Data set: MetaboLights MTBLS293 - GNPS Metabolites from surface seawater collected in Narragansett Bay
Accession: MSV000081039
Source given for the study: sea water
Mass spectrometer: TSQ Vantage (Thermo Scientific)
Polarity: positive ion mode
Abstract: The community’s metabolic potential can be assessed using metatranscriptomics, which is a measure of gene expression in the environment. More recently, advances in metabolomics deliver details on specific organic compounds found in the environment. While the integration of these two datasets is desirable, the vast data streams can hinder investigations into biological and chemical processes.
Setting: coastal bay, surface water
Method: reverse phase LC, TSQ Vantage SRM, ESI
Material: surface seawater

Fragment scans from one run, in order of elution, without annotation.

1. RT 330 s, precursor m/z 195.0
strong (>30%): 88.9 133.0 134.9 153.8 177.0
medium (5-30%): 57.9 138.0 149.1 151.1 152.8 159.1 166.1 195.2
weak (<5%): 107.0 112.1 123.0 136.0 163.1 167.1 174.1 174.9 176.1

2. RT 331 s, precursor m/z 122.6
strong (>30%): 88.0 95.0 101.8 104.0 105.0
medium (5-30%): 68.1 78.9 81.0 82.1 89.8 92.9 94.0 102.9 106.2 106.9 110.8 122.4
weak (<5%): 54.1 60.0

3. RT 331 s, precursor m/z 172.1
strong (>30%): 125.9
medium (5-30%): 88.9 89.9 116.0 153.9 155.1 172.2
weak (<5%): 71.9 130.1 130.9 144.0 145.0

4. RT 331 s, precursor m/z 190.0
strong (>30%): 148.9 173.0
medium (5-30%): 131.1 132.5 134.1 145.0 145.9 148.1 154.8 158.2 166.9 169.1 171.9 181.2 190.1
weak (<5%): 67.1 90.0 100.0 108.0 112.7 117.1 128.0 144.1 154.0 156.9

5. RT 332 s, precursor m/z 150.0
strong (>30%): 129.4 138.2
medium (5-30%): 105.8 131.9 133.0 150.1

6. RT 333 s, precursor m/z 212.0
strong (>30%): 170.9 194.0 195.1 212.2
medium (5-30%): 88.0 99.2 99.8 109.0 151.1 153.1 154.1 159.1 166.2 167.9 169.1 170.2 176.0 184.0
weak (<5%): 81.0 108.0 118.9 122.2 130.2 133.3 134.2 149.2 152.0 155.1 156.0 165.1 167.2 188.9 190.9 192.9 193.4

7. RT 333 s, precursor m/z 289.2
strong (>30%): 144.9 194.7 231.2 247.9 271.1
medium (5-30%): 98.9 107.1 163.0 171.3 187.0 189.1 209.0 213.1 225.0 230.3 241.1 242.8 247.2 258.0 259.5 263.4 266.6 272.0 280.0 289.1
weak (<5%): 153.0 226.0 245.1 245.9 251.0 252.6 261.1

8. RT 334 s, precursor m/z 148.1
strong (>30%): 102.0 129.9 148.0
medium (5-30%): 59.8 74.8 76.9 88.2 103.9 104.9 105.8 114.9 119.8 121.0 127.1 127.8 131.0 135.5 136.6 138.4
weak (<5%): 87.0 89.1

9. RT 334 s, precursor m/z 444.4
strong (>30%): 128.1 298.3 306.0 313.0 356.1 363.8 387.0 407.6 426.2 426.9
medium (5-30%): 232.0 242.2 263.2 302.0 346.1 347.8 384.8 394.1 401.0 420.9 427.5
weak (<5%): 264.1

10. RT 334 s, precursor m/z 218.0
strong (>30%): 172.0 176.8 200.0 201.2
medium (5-30%): 83.0 87.8 132.2 135.1 145.0 146.0 155.1 162.0 173.0 174.2 185.0 187.2 189.5 190.0 199.2 218.2
weak (<5%): 72.9 74.3 95.9 98.0 112.1 127.0 155.9 160.0 178.1 181.8 182.8 200.6

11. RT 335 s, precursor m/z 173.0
strong (>30%): 131.9
medium (5-30%): 155.0 173.1
weak (<5%): 127.0 149.9

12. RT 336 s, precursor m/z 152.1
strong (>30%): 107.8 123.9 131.4 134.0 134.9
medium (5-30%): 89.0 90.0 96.0 107.0 109.9 110.9 125.1 130.9 137.6 146.3 152.0
weak (<5%): 93.7 98.0 114.1 120.2 125.8 139.7

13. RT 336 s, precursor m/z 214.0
strong (>30%): 158.1 172.9
medium (5-30%): 88.0 95.0 152.2 163.2 167.8 172.1 175.8 185.3 193.4 196.0 196.9 214.2
weak (<5%): 89.1 92.0 114.1 115.0 121.0 141.0 142.1 153.4 154.1 156.3 164.1 167.0 169.2 170.5 171.1 177.2 182.0 186.9

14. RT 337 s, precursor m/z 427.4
strong (>30%): 129.1 269.1 287.0
medium (5-30%): 141.1 301.1 372.6 381.1 408.9
weak (<5%): 147.0 149.4 258.3 308.8 384.8 394.6 395.1 398.3 410.4

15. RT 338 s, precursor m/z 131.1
strong (>30%): 84.9 87.1 89.9 112.9 114.0 131.0
medium (5-30%): 74.1 85.9 101.0 109.9 110.4
weak (<5%): 58.0 66.9 69.9 75.1 87.9 89.1 101.9 119.2 128.1

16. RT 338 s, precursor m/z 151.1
strong (>30%): 88.9 109.9 129.9 133.0
medium (5-30%): 107.1 129.4 130.5 138.8 139.5
weak (<5%): 87.2 109.1 111.0 121.9 127.9 133.8 138.2 151.0

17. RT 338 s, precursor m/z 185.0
strong (>30%): 143.9 167.1
medium (5-30%): 111.0 140.9 149.1 167.9
weak (<5%): 82.9 101.0 101.9 123.0 125.0 126.1 138.9 142.0 156.1 157.0 175.2 184.9

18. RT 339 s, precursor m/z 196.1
strong (>30%): 154.8 160.9 178.1 178.9
medium (5-30%): 80.9 95.0 114.2 119.1 133.1 134.0 137.1 138.1 149.8 151.1 153.7 164.1 167.9 175.4 196.3
weak (<5%): 58.0 69.8 83.9 89.0 90.1 97.1 98.0 106.9 112.0 124.0 139.1 149.2 154.2 158.0 169.2 174.1 189.0

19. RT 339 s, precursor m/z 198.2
strong (>30%): 157.9
medium (5-30%): 81.1 82.9 83.9 95.9 97.0 98.1 100.0 107.0 107.9 111.1 122.1 125.9 129.1 157.0 163.0 181.1 189.6
weak (<5%): 69.0 69.8 81.9 86.1 93.9 95.0 100.9 112.0 115.0 121.0 123.1 125.2 127.3 139.1 145.0 167.2 169.1 182.1

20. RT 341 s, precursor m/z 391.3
strong (>30%): 149.1 150.0 151.0
medium (5-30%): 166.7 167.3 167.9 169.2 260.8 262.1 262.7 279.5 280.2 281.1 330.6 332.9 347.1 355.1 375.3
weak (<5%): 230.0 258.7 331.1 352.5

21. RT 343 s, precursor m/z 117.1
strong (>30%): 73.9 74.9 95.9 98.9 100.0
medium (5-30%): 57.9 58.9 71.0 72.0 75.8 88.9 96.6 104.8 105.5
weak (<5%): 56.8 60.0 86.1 94.9 98.0

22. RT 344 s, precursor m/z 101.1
strong (>30%): 59.0 59.9 82.9
medium (5-30%): 73.9 83.8
weak (<5%): 72.0 72.9 80.0

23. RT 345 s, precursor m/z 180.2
strong (>30%): 135.1 138.0 139.1 162.0 168.5 180.0
medium (5-30%): 55.0 83.3 85.0 87.8 89.6 91.8 94.0 98.1 118.1 122.0 132.0 134.1 136.9 137.4 152.1 153.1 159.2 163.1 165.2

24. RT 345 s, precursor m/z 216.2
strong (>30%): 170.0 171.1 174.9 199.0
medium (5-30%): 129.9 143.2 160.2 166.1 179.7 181.2 185.1 188.0 189.2 198.0 207.0 216.2
weak (<5%): 72.8 75.1 91.8 128.9 153.7 172.5 193.0

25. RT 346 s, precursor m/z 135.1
strong (>30%): 72.9 88.9 117.0
weak (<5%): 106.9

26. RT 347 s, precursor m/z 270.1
strong (>30%): 235.1 253.0
medium (5-30%): 223.8 228.7 252.2
weak (<5%): 177.5 193.0 225.4 229.3 233.7 246.8 261.8

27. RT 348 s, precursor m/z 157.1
strong (>30%): 115.8 139.0 157.0
medium (5-30%): 75.0 96.9 111.0 112.9 114.0 136.5 147.4 148.0
weak (<5%): 57.9 58.9 85.0 94.8 100.9 112.0 121.1 124.8 128.9 139.9

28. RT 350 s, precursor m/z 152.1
strong (>30%): 124.9 136.0
medium (5-30%): 109.0 112.0 135.0 141.4
weak (<5%): 93.0 95.1 110.9 125.7 132.5

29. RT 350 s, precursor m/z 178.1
strong (>30%): 87.8 116.1 168.5
medium (5-30%): 131.9 136.9 149.9 157.9 160.0
weak (<5%): 86.2 136.0 141.9 151.0 161.0

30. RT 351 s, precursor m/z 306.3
strong (>30%): 289.0
medium (5-30%): 145.0 261.2 269.6 270.1 288.1
weak (<5%): 217.0 253.1 265.1 271.1

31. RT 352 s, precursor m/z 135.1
strong (>30%): 73.9 88.9 89.9 117.9
medium (5-30%): 73.0 115.5
weak (<5%): 109.0

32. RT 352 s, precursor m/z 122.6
strong (>30%): 88.1 94.9 101.6 104.0 122.7
medium (5-30%): 58.0 74.9 76.1 78.9 81.0 81.9 86.0 88.8 94.0 106.2

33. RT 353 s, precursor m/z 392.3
strong (>30%): 149.0 149.9 280.0
medium (5-30%): 167.0 167.9 260.7 279.0
weak (<5%): 261.4 261.9 357.0 374.1 376.9

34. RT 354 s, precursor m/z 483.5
strong (>30%): 184.1 304.9 364.4 421.4 437.8 445.1 447.2 465.9 466.4 467.3 471.7
medium (5-30%): 320.9 351.3 380.8 397.2

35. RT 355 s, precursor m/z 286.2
strong (>30%): 153.8 193.0 240.0 241.1 244.9 267.9
medium (5-30%): 127.0 145.2 151.2 154.9 166.0 189.0 197.1 206.1 223.2 242.7 268.4 269.2 286.3
weak (<5%): 227.1 261.5

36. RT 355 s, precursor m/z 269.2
strong (>30%): 135.1 233.1 251.1
medium (5-30%): 107.2 134.5 154.9 197.1 215.2 223.1 227.0 227.7 231.0 241.1
weak (<5%): 79.1 97.3 109.1 128.0 153.2 173.1 181.1 191.1 201.2 209.0 222.5

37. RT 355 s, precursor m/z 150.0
strong (>30%): 129.4 138.1
medium (5-30%): 105.8 132.0 133.0 149.9
weak (<5%): 87.9 122.0 123.1 128.8

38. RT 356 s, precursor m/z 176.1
strong (>30%): 146.0 154.5 167.1
medium (5-30%): 77.0 89.0 130.0 133.9 134.9 146.5 155.1 158.0 176.1
weak (<5%): 70.9 87.0 87.9 105.9 114.0 118.1 131.2 133.1 155.7 159.0 163.7

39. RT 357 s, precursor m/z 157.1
strong (>30%): 116.9
medium (5-30%): 101.9 106.9
weak (<5%): 75.9 114.0 137.5 139.8

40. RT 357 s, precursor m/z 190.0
strong (>30%): 148.9 173.0
medium (5-30%): 57.0 76.9 83.0 108.9 120.0 132.8 145.1 145.9 147.0 160.2 169.0 172.0 177.9 181.0 190.2
weak (<5%): 84.0 86.0 91.0 95.1 99.1 128.9 131.9 144.1 163.1 166.9 169.6
